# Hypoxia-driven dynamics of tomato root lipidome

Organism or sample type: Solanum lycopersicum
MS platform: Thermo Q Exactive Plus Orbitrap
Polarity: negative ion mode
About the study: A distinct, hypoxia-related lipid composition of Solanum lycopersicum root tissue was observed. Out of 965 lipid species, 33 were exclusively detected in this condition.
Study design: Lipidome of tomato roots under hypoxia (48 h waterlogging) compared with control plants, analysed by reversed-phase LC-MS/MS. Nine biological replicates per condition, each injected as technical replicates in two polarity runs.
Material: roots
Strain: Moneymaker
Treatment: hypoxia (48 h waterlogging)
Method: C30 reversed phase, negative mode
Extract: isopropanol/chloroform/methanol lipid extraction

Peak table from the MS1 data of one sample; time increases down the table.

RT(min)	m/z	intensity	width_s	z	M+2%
3.12	114.933	3.2e5	7	-	-
3.15	117.935	4.4e5	6	-	-
3.15	321.211	3.7e5	12	-	-
3.15	115.879	7.4e4	10	-	-
3.19	131.914	3.3e5	2	-	-
3.20	130.928	1.6e5	4	-	-
3.20	115.915	7.9e4	9	-	-
3.21	554.346	2.6e5	12	1	8
3.23	100.924	3.8e5	6	-	-
3.23	113.023	9.0e4	3	-	-
3.23	144.978	7.3e4	15	-	-
3.25	266.184	1.0e5	16	-	-
3.26	134.893	4.0e5	3	-	-
3.30	101.932	2.9e5	6	-	-
3.30	115.915	8.2e4	7	-	-
3.31	113.023	8.7e4	6	-	-
3.33	100.925	3.8e5	8	-	-
3.33	148.938	7.7e4	40	-	-
3.33	129.935	6.4e4	36	-	-
3.34	134.893	4.4e5	6	-	-
3.34	130.928	1.7e5	10	-	-
3.34	179.891	1.5e5	73	-	-
3.34	144.917	9.5e4	10	-	-
3.36	293.870	5.9e4	35	-	-
3.37	134.921	1.0e5	13	-	-
3.37	115.960	7.6e4	6	-	-
3.37	146.938	7.6e4	61	-	-
3.37	115.915	7.4e4	11	-	-
3.38	131.914	3.7e5	3	-	-
3.38	121.028	1.8e5	32	-	-
3.38	101.923	1.1e5	19	-	-
3.38	144.979	7.8e4	8	1	-
3.39	279.072	2.2e5	3	1	-
3.39	251.041	6.1e4	3	-	-
3.39	466.294	2.1e5	27	-	-
3.40	144.917	9.0e4	12	-	-
3.44	130.928	1.8e5	5	-	-
3.44	144.866	6.9e4	8	-	-
3.44	115.879	6.8e4	8	-	-
3.47	134.893	4.4e5	10	-	-
3.47	100.925	3.7e5	4	-	-
3.47	101.932	2.9e5	64	-	-
3.47	112.981	5.4e4	6	-	-
3.53	130.928	1.8e5	7	-	-
3.53	144.917	9.2e4	13	-	-
3.54	100.925	3.9e5	4	-	-
3.54	117.918	3.4e5	21	-	-
3.55	134.893	3.5e5	10	-	-
3.57	115.960	8.1e4	12	-	-
3.58	113.988	1.7e5	15	-	-
3.58	101.923	1.3e5	22	-	-
3.58	144.979	8.3e4	12	-	-
3.58	113.023	7.8e4	9	-	-
3.59	131.914	3.7e5	7	-	-
3.59	144.916	9.4e4	26	-	-
3.61	114.933	2.8e5	26	-	-
3.62	100.925	3.8e5	6	-	-
3.62	116.924	5.9e4	19	-	-
3.63	115.915	8.3e4	4	-	-
3.64	101.940	2.5e5	7	-	-
3.64	144.866	7.0e4	4	-	-
3.65	115.879	7.0e4	4	-	-
3.65	144.980	6.1e4	4	-	-
3.65	115.961	5.5e4	4	-	-
3.67	100.925	3.8e5	3	-	-
3.68	131.914	3.3e5	3	-	-
3.71	131.914	3.6e5	5	-	-
3.72	134.893	3.8e5	9	-	-
3.72	101.940	2.6e5	19	-	-
3.72	130.928	1.9e5	14	-	-
3.72	134.921	1.0e5	9	-	-
3.72	113.023	8.1e4	5	-	-
3.72	244.849	5.7e4	92	-	-
3.73	115.915	7.5e4	7	-	-
3.74	193.931	6.0e4	65	-	-
3.78	115.915	8.1e4	12	-	-
3.79	100.925	3.7e5	4	-	-
3.79	422.140	1.2e5	21	1	-
3.82	144.980	7.3e4	2	-	-
3.83	144.867	6.8e4	4	-	-
3.84	131.914	3.5e5	6	-	-
3.84	130.928	2.0e5	11	-	-
3.84	148.938	7.1e4	5	-	-
3.84	112.980	5.5e4	13	-	-
3.89	131.914	3.4e5	3	-	-
3.89	271.228	1.5e5	27	-	-
3.89	115.880	7.3e4	3	-	-
3.90	144.916	9.1e4	14	-	-
3.90	115.915	7.2e4	2	-	-
3.92	113.023	8.3e4	6	-	-
3.92	115.916	7.2e4	6	-	-
3.93	174.955	4.2e5	224	-	-
3.93	144.978	7.8e4	8	-	-
3.93	115.960	7.8e4	20	-	-
3.93	148.938	7.1e4	11	-	-
3.96	131.914	3.6e5	8	-	-
3.96	117.918	3.1e5	10	-	-
3.96	115.915	8.0e4	8	-	-
3.97	144.930	6.8e4	7	-	-
3.97	118.931	6.2e4	80	-	-
4.00	134.893	3.5e5	7	-	-
4.02	113.925	4.7e5	4	-	-
4.02	115.915	7.2e4	5	-	-
4.04	144.867	6.3e4	3	-	-
4.06	100.925	3.4e5	2	-	-
4.06	112.980	5.7e4	8	-	-
4.09	372.125	2.3e5	9	1	-
4.09	113.988	1.9e5	24	-	-
4.09	115.879	7.5e4	12	-	-
4.09	327.127	6.9e4	12	-	-
4.09	115.915	6.8e4	5	-	-
4.09	115.916	5.8e4	3	-	-
4.09	112.945	5.8e4	10	-	-
4.10	100.925	3.6e5	5	-	-
4.11	193.931	5.7e4	5	-	-
4.15	131.914	3.5e5	8	-	-
4.15	117.918	3.4e5	12	-	-
4.15	130.928	1.8e5	20	-	-
4.15	144.917	8.4e4	12	-	-
4.15	116.924	5.6e4	12	-	-
4.18	144.865	8.0e4	12	-	-
4.18	100.925	3.4e5	3	-	-
4.19	117.918	3.2e5	3	-	-
4.19	121.028	1.4e5	32	1	-
4.23	117.918	3.3e5	5	-	-
4.23	144.917	9.2e4	9	-	-
4.23	115.915	7.9e4	9	-	-
4.23	148.938	7.6e4	20	-	-
4.24	100.924	4.0e5	4	-	-
4.24	134.893	3.5e5	14	-	-
4.24	117.924	9.7e4	15	-	-
4.24	117.935	4.6e5	13	-	-
4.24	113.023	9.7e4	12	-	-
4.24	115.960	7.0e4	3	-	-
4.25	134.921	1.1e5	39	-	-
4.25	144.917	8.9e4	13	-	-
4.25	115.915	8.4e4	13	-	-
4.25	144.867	6.3e4	6	-	-
4.28	115.880	7.5e4	6	-	-
4.30	417.876	8.3e4	79	-	-
4.31	568.362	6.8e4	12	1	-
4.32	144.978	7.9e4	17	-	-
4.33	101.940	2.5e5	16	-	-
4.33	115.915	7.4e4	9	-	-
4.35	131.914	3.3e5	3	-	-
4.38	131.914	3.2e5	5	-	-
4.40	117.924	8.4e4	5	-	-
4.43	144.917	7.8e4	4	-	-
4.43	115.915	7.5e4	10	-	-
4.45	100.925	3.6e5	8	-	-
4.48	101.932	2.9e5	3	-	-
4.48	130.928	1.9e5	6	-	-
4.48	144.916	8.4e4	11	-	-
4.50	115.878	6.2e4	4	-	-
4.50	144.865	6.1e4	4	-	-
4.51	134.893	3.6e5	10	-	-
4.51	100.925	3.4e5	4	-	-
4.52	115.959	7.4e4	3	-	-
4.52	144.979	7.2e4	8	-	-
4.54	480.310	6.1e4	13	-	-
4.55	131.914	3.7e5	9	-	-
4.58	101.940	2.2e5	10	-	-
4.58	113.023	8.5e4	6	-	-
4.58	115.960	8.2e4	6	-	-
4.58	112.980	7.1e4	7	-	-
4.59	100.925	4.2e5	4	-	-
4.59	117.918	3.7e5	19	-	-
4.59	130.928	2.3e5	21	-	-
4.59	144.916	1.1e5	16	-	-
4.59	115.915	9.4e4	16	-	-
4.59	148.938	6.9e4	19	-	-
4.59	115.879	8.1e4	11	-	-
4.59	112.946	6.0e4	8	-	-
4.60	144.865	7.5e4	3	1	-
4.64	144.978	8.3e4	7	-	-
4.65	115.960	7.3e4	4	-	-
4.65	100.925	3.9e5	4	-	-
4.67	112.981	6.8e4	6	-	-
4.68	115.924	7.2e4	3	-	-
4.69	134.894	3.7e5	3	-	-
4.69	115.960	8.4e4	3	1	-
4.69	144.979	7.8e4	8	-	-
4.69	112.980	7.7e4	10	-	-
4.70	113.023	9.2e4	6	-	-
4.73	100.925	3.7e5	5	-	-
4.73	193.931	5.9e4	39	-	-
4.74	117.924	1.0e5	23	-	-
4.74	144.917	8.8e4	12	-	-
4.74	115.915	8.6e4	10	-	-
4.74	144.866	7.4e4	7	-	-
4.74	115.879	7.3e4	7	-	-
4.81	117.924	8.6e4	2	-	-
4.81	131.914	3.6e5	9	-	-
4.82	102.930	8.3e4	12	-	-
4.83	386.140	1.4e5	9	1	-
4.83	144.917	9.8e4	13	-	-
4.84	100.925	3.9e5	9	-	-
4.84	113.024	8.9e4	5	-	-
4.87	145.049	1.8e5	160	-	-
4.87	279.072	1.3e5	10	-	-
4.87	112.945	9.8e4	6	-	-
4.87	158.990	7.7e4	17	-	-
4.89	134.893	4.1e5	9	-	-
4.89	101.932	3.5e5	45	1	3
4.89	159.978	2.8e5	18	-	-
4.89	130.928	2.1e5	6	-	-
4.89	121.028	1.3e5	171	-	-
4.89	134.921	1.3e5	30	-	-
4.89	113.023	1.2e5	6	-	-
4.89	428.187	6.9e4	8	1	-
4.89	349.242	6.5e4	8	-	-
4.89	340.860	5.6e4	104	-	-
4.90	160.973	2.3e5	16	-	-
4.90	112.981	1.1e5	13	-	-
4.91	117.918	4.2e5	24	-	-
4.91	100.925	4.0e5	5	-	-
4.91	226.978	4.0e5	12	-	-
4.91	113.988	3.7e5	26	-	-
4.91	112.980	1.2e5	10	-	-
4.91	112.987	7.8e4	12	-	-
4.91	158.968	6.4e4	14	-	-
4.91	194.035	6.1e4	216	-	-
4.92	115.915	1.0e5	19	-	-
4.94	160.978	9.2e4	18	-	-
4.95	112.981	8.0e4	5	-	-
4.96	379.158	1.8e5	11	1	-
4.96	112.946	1.1e5	12	-	-
4.96	144.917	9.8e4	11	-	-
4.96	115.879	9.6e4	14	-	-
4.97	130.928	2.1e5	31	-	-
4.98	131.914	3.4e5	4	-	-
4.98	115.916	9.4e4	6	-	-
4.98	116.924	6.0e4	18	-	-
4.99	101.940	2.6e5	15	-	-
4.99	113.023	9.5e4	2	-	-
5.01	146.922	1.5e5	11	-	-
5.01	144.917	9.6e4	17	-	-
5.03	115.960	7.8e4	3	-	-
5.05	193.931	6.1e4	12	-	-
5.07	100.925	3.6e5	2	-	-
5.08	134.893	3.7e5	7	-	-
5.12	115.915	9.2e4	9	-	-
5.13	117.924	1.3e5	22	-	-
5.13	116.924	5.8e4	7	-	-
5.13	148.938	7.0e4	129	-	-
5.14	119.923	9.5e4	249	-	-
5.15	131.914	3.8e5	7	-	-
5.18	113.023	1.1e5	8	-	-
5.18	115.959	8.6e4	14	1	-
5.18	100.925	4.0e5	7	-	-
5.18	265.144	1.8e5	8	1	-
5.18	115.880	7.8e4	11	-	-
5.18	144.867	7.2e4	7	-	-
5.18	112.946	6.0e4	10	-	-
5.18	615.315	5.8e4	7	-	-
5.19	134.893	4.2e5	5	-	-
5.19	117.918	3.8e5	9	-	-
5.19	131.914	3.7e5	4	-	-
5.19	114.933	3.3e5	123	-	-
5.19	101.923	1.2e5	233	-	-
5.19	115.915	9.5e4	12	-	-
5.20	101.940	2.5e5	29	-	-
5.20	134.921	1.2e5	28	-	-
5.20	144.917	1.1e5	13	-	-
5.23	115.959	8.7e4	7	-	-
5.25	131.914	3.4e5	2	-	-
5.25	136.890	1.6e5	188	-	-
5.26	257.908	3.8e5	55	-	-
5.26	200.851	1.0e5	54	-	-
5.27	144.978	7.7e4	7	-	-
5.27	193.931	5.9e4	8	-	-
5.28	131.914	3.3e5	4	-	-
5.28	144.917	9.5e4	12	-	-
5.28	115.915	8.2e4	15	-	-
5.33	134.893	4.5e5	11	-	-
5.33	117.918	3.7e5	4	-	-
5.33	100.925	3.9e5	5	-	-
5.33	144.865	7.9e4	5	-	-
5.33	241.913	7.4e4	43	-	-
5.33	301.904	7.1e4	45	-	-
5.33	244.849	6.0e4	43	-	-
5.34	112.980	6.1e4	8	-	-
5.36	113.988	1.9e5	3	-	-
5.36	115.960	7.7e4	8	-	-
5.36	144.979	7.0e4	4	-	-
5.37	213.918	1.2e5	42	1	-
5.37	115.880	7.4e4	4	-	-
5.37	144.867	7.1e4	4	-	-
5.38	146.922	1.8e5	24	-	-
5.42	113.925	4.9e5	2	-	-
5.45	112.980	6.8e4	9	-	-
5.46	100.925	3.5e5	8	-	-
5.46	144.916	9.4e4	13	-	-
5.47	134.893	4.3e5	14	-	-
5.47	199.850	4.0e5	73	-	-
5.47	112.945	6.1e4	7	-	-
5.48	115.915	8.1e4	12	-	-
5.48	112.980	6.5e4	7	-	-
5.49	197.856	5.5e4	53	-	-
5.50	135.894	6.0e4	57	-	-
5.51	115.915	8.2e4	4	-	-
5.51	304.898	1.5e5	58	-	-
5.51	115.879	8.3e4	7	-	-
5.51	144.865	7.8e4	12	-	-
5.52	130.928	2.0e5	11	-	-
5.52	293.870	6.0e4	44	-	-
5.53	100.925	3.7e5	5	-	-
5.54	117.918	3.5e5	7	-	-
5.54	134.921	1.3e5	8	-	-
5.56	112.946	6.1e4	3	-	-
5.58	144.979	7.7e4	7	1	-
5.59	144.916	9.1e4	12	-	-
5.59	115.915	8.3e4	8	-	-
5.62	115.878	7.0e4	2	-	-
5.62	112.945	5.7e4	4	-	-
5.63	131.914	3.0e5	2	-	-
5.63	117.918	3.6e5	24	-	-
5.65	115.915	8.3e4	6	-	-
5.66	115.960	7.8e4	12	-	-
5.66	112.980	7.1e4	14	-	-
5.67	131.914	3.9e5	8	-	-
5.68	130.928	1.9e5	5	-	-
5.69	115.915	8.7e4	9	-	-
5.69	144.979	7.9e4	8	-	-
5.69	128.927	5.7e4	19	-	-
5.71	112.981	6.7e4	3	-	-
5.73	101.940	2.2e5	85	-	-
5.74	112.981	6.1e4	11	-	-
5.76	117.924	1.1e5	65	-	-
5.76	115.879	8.1e4	6	-	-
5.76	115.961	6.1e4	4	-	-
5.77	134.893	4.0e5	7	-	-
5.80	115.959	7.1e4	3	-	-
5.80	144.978	7.0e4	3	-	-
5.81	131.914	3.0e5	4	-	-
5.82	112.980	8.6e4	10	-	-
5.83	115.879	7.4e4	3	-	-
5.83	144.866	6.5e4	3	-	-
5.85	115.960	8.1e4	14	-	-
5.86	100.925	3.8e5	13	-	-
5.86	134.893	3.8e5	12	-	-
5.86	131.914	2.9e5	4	-	-
5.86	144.917	9.4e4	26	-	-
5.86	201.858	8.9e4	66	-	-
5.86	115.915	8.4e4	9	-	-
5.88	113.023	1.1e5	5	-	-
5.89	115.959	6.8e4	5	1	-
5.89	144.978	6.2e4	6	-	-
5.91	112.980	1.0e5	6	-	-
5.91	112.981	1.0e5	4	-	-
5.92	158.990	7.0e4	8	-	-
5.93	112.980	1.0e5	3	-	-
5.93	115.915	7.2e4	10	-	-
5.94	112.945	9.9e4	6	-	-
5.95	113.023	1.2e5	2	-	-
5.95	146.922	1.6e5	16	-	-
5.96	131.914	3.0e5	20	-	-
5.96	468.143	6.6e4	22	1	-
5.98	115.915	9.8e4	9	-	-
5.98	144.917	9.0e4	26	-	-
5.99	100.925	3.4e5	2	-	-
6.00	113.023	1.2e5	5	-	-
6.03	100.924	3.4e5	3	-	-
6.03	130.928	2.1e5	53	-	-
6.03	116.924	6.6e4	12	-	-
6.04	115.916	7.0e4	4	-	-
6.07	117.918	3.1e5	2	-	-
6.07	115.879	7.6e4	7	-	-
6.08	100.925	2.9e5	5	-	-
6.09	112.987	9.7e4	15	-	-
6.09	144.917	7.5e4	10	-	-
6.11	117.918	2.8e5	3	1	-
6.11	112.945	1.1e5	7	-	-
6.11	384.161	8.6e4	20	-	-
6.13	113.022	1.4e5	4	-	-
6.14	113.988	3.8e5	41	-	-
6.14	146.922	1.5e5	11	-	-
6.14	514.133	1.1e5	21	1	-
6.14	112.946	8.8e4	2	-	-
6.15	160.973	2.6e5	31	-	-
6.15	112.980	1.4e5	13	-	-
6.15	248.960	1.1e5	7	-	-
6.15	356.160	8.8e4	14	-	-
6.15	398.161	8.1e4	20	-	-
6.15	115.915	7.6e4	6	-	-
6.15	144.917	6.9e4	7	-	-
6.15	158.968	6.3e4	19	-	-
6.15	255.233	5.4e4	11	-	-
6.18	226.978	4.5e5	24	-	-
6.18	160.978	9.3e4	40	-	-
6.18	113.023	1.4e5	4	-	-
6.18	112.980	1.3e5	9	-	-
6.18	112.981	1.2e5	8	-	-
6.20	115.915	7.2e4	8	-	-
6.22	118.924	4.6e5	2	-	-
6.24	216.853	6.5e4	127	-	-
6.25	162.892	5.7e4	11	-	-
6.26	131.914	2.8e5	2	-	-
6.28	115.959	7.9e4	13	1	-
6.29	134.921	1.1e5	18	-	-
